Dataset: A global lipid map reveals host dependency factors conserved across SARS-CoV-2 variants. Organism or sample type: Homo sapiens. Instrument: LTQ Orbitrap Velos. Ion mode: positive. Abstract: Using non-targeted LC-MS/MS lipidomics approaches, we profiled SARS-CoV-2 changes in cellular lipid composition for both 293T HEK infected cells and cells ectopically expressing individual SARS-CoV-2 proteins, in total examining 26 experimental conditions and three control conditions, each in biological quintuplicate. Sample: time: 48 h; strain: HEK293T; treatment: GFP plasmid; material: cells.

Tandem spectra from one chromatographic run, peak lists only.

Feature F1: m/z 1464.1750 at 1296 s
720.5615: 100
734.6251: 11
744.5184: 75
758.6023: 14
903.8026: 4
927.5488: 9
1405.1180: 6

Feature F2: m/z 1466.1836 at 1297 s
720.5319: 100
721.5898: 41
722.5760: 20
734.5738: 16
744.6054: 14
745.5925: 35
746.5703: 90
759.5546: 5
760.5715: 14
903.5916: 7
928.6438: 5
929.6119: 9
1406.9597: 8

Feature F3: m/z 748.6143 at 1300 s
184.0357: 100
185.0681: 25
186.0916: 9
607.6459: 6
705.5556: 39

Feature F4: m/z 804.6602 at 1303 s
93.0705: 7
119.0868: 11
120.9671: 18
146.9831: 13
164.0087: 41
184.0739: 100
185.0774: 31
186.0788: 23
321.3375: 9
379.3388: 6
385.2753: 20
386.2775: 35
387.2841: 17
419.3137: 9
463.8771: 6
471.7553: 6
641.5516: 29
663.5345: 63
681.5532: 6
745.5278: 16
761.5229: 10
762.9811: 6

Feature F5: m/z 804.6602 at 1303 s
184.0796: 11
385.3276: 6
386.3745: 23
387.2932: 7
418.3342: 58
419.4048: 68
420.3481: 36
605.6246: 47
619.6468: 71
641.6438: 5
662.7105: 5
663.6200: 100
664.6314: 8
744.6024: 6
745.6594: 56
746.7020: 37
761.4550: 91
762.3060: 6
774.2377: 7
785.6089: 8
786.6151: 17
787.5150: 5

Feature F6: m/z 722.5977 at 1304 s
184.0739: 100
185.0776: 25
186.0783: 12

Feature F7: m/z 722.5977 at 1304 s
184.0267: 100
185.0061: 27
186.0177: 14
705.4938: 9

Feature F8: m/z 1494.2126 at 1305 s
746.6071: 67
747.6553: 100
748.6471: 54
760.6122: 11
761.6494: 16
762.7119: 8
929.8208: 5
930.7469: 9
931.7024: 5
1435.2356: 7

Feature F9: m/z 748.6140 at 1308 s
184.0739: 100
185.0775: 25
186.0783: 10

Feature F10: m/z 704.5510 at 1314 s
95.0858: 5
184.0745: 8
266.2852: 8
267.2864: 9
313.2755: 4
314.2774: 7
339.2904: 61
340.2935: 100
341.2967: 65
364.2630: 7
365.2654: 11
366.2671: 9

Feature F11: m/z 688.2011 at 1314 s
341.0176: 5
342.0354: 7
343.0287: 20
344.0915: 8
345.0220: 8
355.1121: 6
356.0969: 6
357.1065: 19
358.1118: 9
359.0424: 12
429.0946: 14
430.1415: 24
431.1183: 100
432.1126: 51
433.0883: 82

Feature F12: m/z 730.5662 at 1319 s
339.3487: 16
340.3308: 25
341.3380: 13
390.3234: 57
391.3295: 100
392.3179: 62
712.6110: 30

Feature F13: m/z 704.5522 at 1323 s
339.3416: 4
340.3011: 8
341.2925: 5
364.2596: 15
365.2511: 21
366.2481: 12
392.2942: 5
393.3346: 8
394.3201: 5
563.5408: 100
686.5399: 11

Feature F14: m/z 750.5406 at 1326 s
95.0858: 5
109.1015: 4
120.9665: 31
121.1015: 4
145.9982: 9
164.0089: 78
184.0742: 6
305.2850: 10
412.2603: 6
441.2390: 17
587.5417: 31
609.5237: 29
707.5010: 100
750.5426: 30

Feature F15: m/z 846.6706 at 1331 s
184.0150: 33
578.4307: 8
661.6216: 43
684.7265: 4
787.8363: 8
788.6083: 100

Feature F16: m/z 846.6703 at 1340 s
661.6330: 100
705.6014: 23
788.6733: 22

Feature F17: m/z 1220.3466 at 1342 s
281.0211: 9
341.0825: 23
342.0396: 7
355.1050: 29
356.1612: 10
371.1015: 16
415.0443: 8
429.0403: 38
430.0396: 9
445.2349: 13
446.2445: 8
502.5096: 4
503.1294: 26
504.2119: 5
838.0553: 6
948.3475: 6
1169.1945: 5
1169.9381: 7
1182.9714: 7
1184.0333: 15
1184.9504: 37
1186.0270: 100

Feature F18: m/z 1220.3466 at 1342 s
281.0776: 13
324.9938: 10
327.0670: 9
341.0754: 41
355.0771: 61
371.0967: 6
429.0775: 58
445.0312: 15
503.0602: 34
519.0483: 5
577.1955: 6
812.0966: 4
946.3995: 4
1167.2860: 7
1182.6068: 20
1183.9927: 53
1185.0470: 100
1201.9553: 6

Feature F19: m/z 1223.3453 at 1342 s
281.0645: 12
341.1187: 7
355.0345: 22
356.0752: 10
357.0736: 8
429.1269: 13
430.0640: 8
431.1770: 7
435.2743: 5
504.1119: 9
505.2582: 11
506.2488: 5
946.3987: 6
1155.1521: 5
1171.5839: 9
1172.2916: 5
1185.9518: 19
1186.6509: 34
1188.0458: 100

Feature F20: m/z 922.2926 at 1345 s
267.0011: 45
268.8508: 10
280.9779: 35
314.3181: 12
341.0564: 29
355.0535: 70
371.1303: 73
429.0491: 57
445.1087: 100
503.1777: 44
519.1622: 20
640.3821: 15
766.5724: 9
810.6581: 22
836.8675: 24
837.7827: 28
840.4830: 42
854.7524: 13
863.6373: 30
892.6781: 12
903.5518: 12
906.2514: 12

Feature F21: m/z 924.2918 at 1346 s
269.0162: 6
297.0606: 45
325.9885: 41
341.2814: 22
342.1071: 34
343.0087: 43
355.1570: 62
371.0787: 100
371.8093: 20
373.2580: 18
430.9407: 19
445.1313: 17
446.1338: 17
447.0525: 28
497.1130: 39
504.2982: 23
689.1807: 10
863.6836: 24
864.5141: 23
872.7198: 39
893.9142: 22

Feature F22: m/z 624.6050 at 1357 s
263.0891: 6
269.3106: 13
270.3234: 11
281.2887: 10
315.3539: 9
338.3650: 38
342.3983: 13
347.2029: 7
356.4091: 18
396.2690: 11
457.4104: 13
494.6770: 7
503.9318: 8
537.6367: 18
548.5811: 64
551.3672: 7
553.6194: 14
566.5308: 100
569.3576: 6
589.7430: 10
598.1281: 13
606.8238: 57

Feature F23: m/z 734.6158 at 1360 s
184.1603: 10
537.6759: 4
555.5390: 7
593.6536: 100
614.6873: 5
636.6636: 20

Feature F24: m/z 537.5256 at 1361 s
99.0602: 10
113.1542: 8
123.1336: 9
127.1408: 18
137.1418: 4
141.0353: 21
151.1287: 7
155.1738: 15
169.0804: 12
183.2121: 6
225.2190: 35
239.2717: 26
257.2603: 9
263.2473: 37
280.1041: 5
281.2484: 100
282.3041: 15
297.3346: 41
299.3404: 8
504.1281: 4
519.4248: 13
520.2228: 4

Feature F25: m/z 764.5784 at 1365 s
120.9665: 12
164.0089: 20
184.0739: 16
185.0775: 4
250.2538: 11
262.2538: 100
264.2691: 6
279.2690: 5
280.2644: 10
586.5928: 4
601.5566: 6
623.5391: 7
721.5164: 18

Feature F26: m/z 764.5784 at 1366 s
184.1127: 7
262.2567: 53
572.6410: 5
584.5962: 80
586.6622: 12
602.6439: 30
623.6151: 6
641.7019: 4
721.5444: 100

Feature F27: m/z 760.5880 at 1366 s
184.0633: 44
605.6089: 18
619.6063: 100

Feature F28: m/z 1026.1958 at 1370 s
816.9904: 4
905.1055: 27
991.3233: 4
992.0488: 14
993.0770: 100
1009.0885: 10

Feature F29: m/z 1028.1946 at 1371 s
906.0861: 8
907.0145: 27
993.6135: 8
994.5035: 27
995.1181: 100
1010.0345: 4
1011.1030: 13

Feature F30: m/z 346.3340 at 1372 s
81.0755: 9
95.1124: 12
97.0801: 9
98.0998: 4
107.0987: 7
111.1379: 7
114.1213: 4
115.1119: 5
121.1567: 20
125.0491: 4
135.0608: 24
149.1267: 13
150.0941: 4
158.1907: 7
163.1598: 7
172.1877: 6
253.2930: 8
254.3101: 58
271.3303: 16
272.3393: 100
